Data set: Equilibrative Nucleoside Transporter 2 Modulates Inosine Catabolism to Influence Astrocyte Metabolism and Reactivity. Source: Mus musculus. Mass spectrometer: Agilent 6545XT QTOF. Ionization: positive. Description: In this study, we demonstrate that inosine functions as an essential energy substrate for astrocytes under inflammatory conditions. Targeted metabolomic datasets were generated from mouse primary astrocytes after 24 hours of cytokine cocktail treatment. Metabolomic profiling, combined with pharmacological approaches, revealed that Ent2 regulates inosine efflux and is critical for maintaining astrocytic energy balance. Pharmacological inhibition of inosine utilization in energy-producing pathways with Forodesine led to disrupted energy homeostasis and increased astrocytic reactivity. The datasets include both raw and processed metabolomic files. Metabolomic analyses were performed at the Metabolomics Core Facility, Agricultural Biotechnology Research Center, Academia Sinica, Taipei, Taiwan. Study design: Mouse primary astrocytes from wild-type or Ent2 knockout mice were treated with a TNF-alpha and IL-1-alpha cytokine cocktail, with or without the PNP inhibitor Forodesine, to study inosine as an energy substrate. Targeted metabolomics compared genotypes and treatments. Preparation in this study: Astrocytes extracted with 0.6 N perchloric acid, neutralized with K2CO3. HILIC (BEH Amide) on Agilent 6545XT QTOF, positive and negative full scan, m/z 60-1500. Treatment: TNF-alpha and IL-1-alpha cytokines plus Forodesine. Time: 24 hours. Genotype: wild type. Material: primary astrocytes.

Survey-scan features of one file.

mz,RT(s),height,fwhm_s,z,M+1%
548.108,318,5.5e2,2,-,-
169.086,318,4.2e2,20,-,-
291.926,318,3.7e2,3,-,-
59.061,318,5.6e2,21,-,-
77.038,318,5.4e2,26,-,-
176.875,319,1.3e3,3,-,-
139.051,319,4.2e2,40,-,-
165.054,319,3.3e2,4,-,-
239.223,319,2.6e2,8,-,-
229.229,319,3.0e2,7,-,-
183.102,319,2.9e2,7,-,-
112.077,320,3.9e2,5,-,-
95.060,320,3.8e2,8,-,-
128.070,320,3.6e2,11,-,-
127.075,320,3.2e2,11,-,-
186.197,320,2.9e2,4,-,-
324.059,320,9.3e2,3,-,-
447.066,320,8.7e2,3,-,-
202.180,320,5.7e2,93,-,-
362.015,320,4.8e2,2,-,-
346.041,320,4.7e2,2,-,-
109.101,321,4.9e2,57,-,-
107.086,321,3.5e2,4,-,-
697.099,321,1.3e3,3,-,-
357.122,321,1.0e3,5,-,-
446.947,321,9.2e2,4,-,-
393.017,321,7.3e2,4,-,-
735.054,321,6.8e2,2,-,-
757.038,321,4.9e2,2,-,-
484.902,321,3.5e2,2,-,-
359.124,321,3.4e2,4,-,-
123.055,321,3.3e2,9,-,-
110.035,322,7.0e2,3,-,-
719.080,322,4.9e2,2,-,-
99.044,322,4.1e2,21,-,-
462.920,322,4.1e2,2,-,-
199.199,322,2.8e2,3,-,-
430.973,322,6.0e2,3,-,-
468.928,322,4.2e2,3,-,-
121.065,322,2.6e2,3,-,-
116.071,323,4.9e2,8,-,-
427.377,323,4.2e2,10,-,-
201.102,324,8.2e2,37,-,-
103.086,324,3.9e2,2,-,-
196.878,324,6.8e2,2,-,-
294.853,325,8.5e2,2,-,-
278.880,325,5.5e2,2,-,-
250.987,325,3.6e2,2,-,-
174.896,325,1.2e3,8,-,-
158.922,325,8.7e2,8,-,-
251.982,325,3.8e2,7,-,-
120.966,326,5.7e2,11,-,-
454.815,326,5.5e2,6,-,-
256.899,326,3.6e2,6,-,-
116.010,326,3.6e2,3,-,-
416.860,327,7.6e2,5,-,-
280.963,327,6.6e2,6,-,-
302.923,327,4.3e2,3,-,-
400.899,328,5.2e2,6,-,-
356.075,328,7.1e2,2,-,-
465.991,329,1.2e3,3,-,-
450.017,329,1.2e3,3,-,-
348.070,329,5.3e2,3,-,-
590.241,329,4.0e2,4,-,-
425.362,330,2.7e2,2,-,-
278.880,331,3.1e2,2,-,-
324.059,331,3.8e2,2,-,-
111.044,332,3.1e2,11,-,-
109.064,333,4.4e2,6,-,-
164.008,333,1.3e3,5,-,-
179.982,333,1.2e3,4,-,-
283.046,333,5.8e2,2,-,-
250.987,333,3.1e2,11,-,-
305.026,334,7.5e2,3,-,-
321.000,334,3.7e2,2,-,-
128.070,334,3.5e2,12,-,-
217.938,334,7.0e2,5,-,-
299.940,334,4.0e2,5,-,-
201.963,335,1.2e3,5,-,-
532.187,335,4.3e2,2,-,-
185.990,335,4.0e2,6,-,-
425.362,335,3.2e2,9,-,-
55.054,335,3.6e2,4,-,-
129.102,335,3.1e2,9,-,-
251.982,336,4.5e2,14,-,-
152.070,336,3.8e2,10,-,-
123.117,336,3.3e2,5,-,-
183.102,336,3.2e2,6,-,-
155.070,336,4.4e2,10,-,-
107.086,336,3.9e2,8,-,-
123.055,336,3.3e2,7,-,-
84.045,337,6.7e2,13,-,-
130.050,337,4.3e2,8,-,-
362.062,337,4.1e2,2,-,-
211.038,337,6.0e2,2,-,-
79.054,337,4.5e2,12,-,-
322.069,337,3.2e2,2,-,-
346.127,338,4.2e2,4,-,-
153.091,338,3.4e2,12,-,-
152.057,338,4.4e2,3,-,-
310.828,338,2.8e2,2,-,-
294.854,339,7.0e2,7,-,-
111.080,339,4.8e2,10,-,-
124.085,339,3.3e2,9,-,-
278.880,339,7.3e2,7,-,-
103.955,339,4.7e2,21,-,-
142.948,340,5.4e2,19,-,-
196.877,340,5.3e2,7,-,-
124.076,340,5.3e2,8,-,-
169.086,340,5.1e2,11,-,-
137.097,340,3.7e2,10,-,-
104.071,340,3.7e2,7,-,-
122.081,340,3.8e2,9,-,-
132.077,340,2.8e2,3,-,-
291.130,341,5.3e2,2,-,-
139.051,341,5.0e2,13,-,-
427.377,341,4.1e2,13,-,-
115.076,341,3.7e2,12,-,-
414.812,341,3.6e2,6,-,-
212.851,341,3.0e2,6,-,-
138.066,341,5.4e2,12,-,-
180.904,341,4.0e2,6,-,-
103.086,341,3.2e2,3,-,-
195.138,341,2.6e2,3,-,-
100.076,342,4.6e2,9,-,-
101.060,342,3.9e2,11,-,-
750.149,342,4.2e2,2,-,-
165.054,342,3.4e2,10,-,-
405.009,343,5.4e2,2,-,-
366.053,343,9.3e2,6,-,-
85.084,344,3.8e2,4,-,-
342.017,344,8.3e2,6,-,-
158.951,344,6.0e2,9,-,-
304.097,345,1.2e3,6,-,-
451.141,345,7.7e2,4,-,-
405.095,345,6.1e2,5,-,-
469.152,345,4.0e2,2,-,-
389.121,345,1.2e3,4,-,-
244.039,345,7.4e2,8,-,-
56.049,345,6.8e2,8,-,-
341.988,346,1.0e3,7,-,-
162.955,346,4.8e2,3,-,-
102.091,346,4.7e2,6,-,-
288.086,346,3.2e2,5,-,-
326.013,346,6.1e2,8,-,-
357.962,346,4.6e2,6,-,-
210.196,347,4.0e2,11,-,-
205.154,347,1.3e3,11,-,-
142.948,348,3.8e2,6,-,-
251.982,348,3.2e2,6,-,-
290.145,348,4.1e2,3,-,-
771.629,348,4.0e2,2,-,-
112.076,348,3.0e2,5,-,-
771.882,349,3.1e2,2,-,-
437.097,350,3.1e2,5,-,-
123.055,350,2.9e2,5,-,-
121.064,350,2.9e2,6,-,-
743.085,350,5.5e2,5,3,99
338.075,351,9.2e2,6,-,-
116.071,351,5.9e2,5,-,-
180.904,351,5.0e2,7,-,-
95.060,351,2.9e2,2,-,-
112.112,351,4.8e2,8,-,-
212.851,351,4.0e2,4,-,-
132.077,351,3.5e2,5,-,-
463.317,351,2.9e2,2,-,-
159.168,351,2.8e2,2,-,-
196.877,352,6.9e2,7,-,-
726.151,352,1.2e3,3,-,-
119.087,352,3.2e2,10,-,-
583.913,354,6.3e2,7,-,-
158.951,354,3.9e2,2,-,-
244.039,354,3.7e2,2,-,-
56.049,354,3.6e2,7,-,-
337.142,354,3.5e2,6,-,-
551.965,354,8.1e2,7,-,-
1014.994,354,8.0e2,3,-,-
1036.976,354,4.0e2,3,-,-
107.086,354,3.9e2,24,-,-
121.040,354,3.4e2,8,-,-
258.110,355,1.1e3,7,-,-
605.894,355,2.9e2,4,-,-
589.919,355,2.7e2,3,-,-
182.081,355,6.1e2,9,-,-
195.138,355,3.5e2,21,-,-
154.086,355,3.1e2,4,-,-
712.190,356,5.6e2,2,-,-
155.070,356,4.5e2,37,-,-
112.051,356,4.5e2,5,-,-
109.051,356,4.1e2,8,-,-
123.117,356,2.9e2,4,-,-
665.913,356,2.7e2,3,-,-
183.102,356,3.2e2,10,-,-
408.178,356,3.1e2,3,-,-
360.032,357,1.1e3,3,-,-
322.076,357,4.6e2,2,-,-
115.076,357,4.5e2,17,-,-
655.168,357,3.8e2,2,-,-
130.050,357,3.6e2,3,-,-
111.044,357,3.2e2,4,-,-
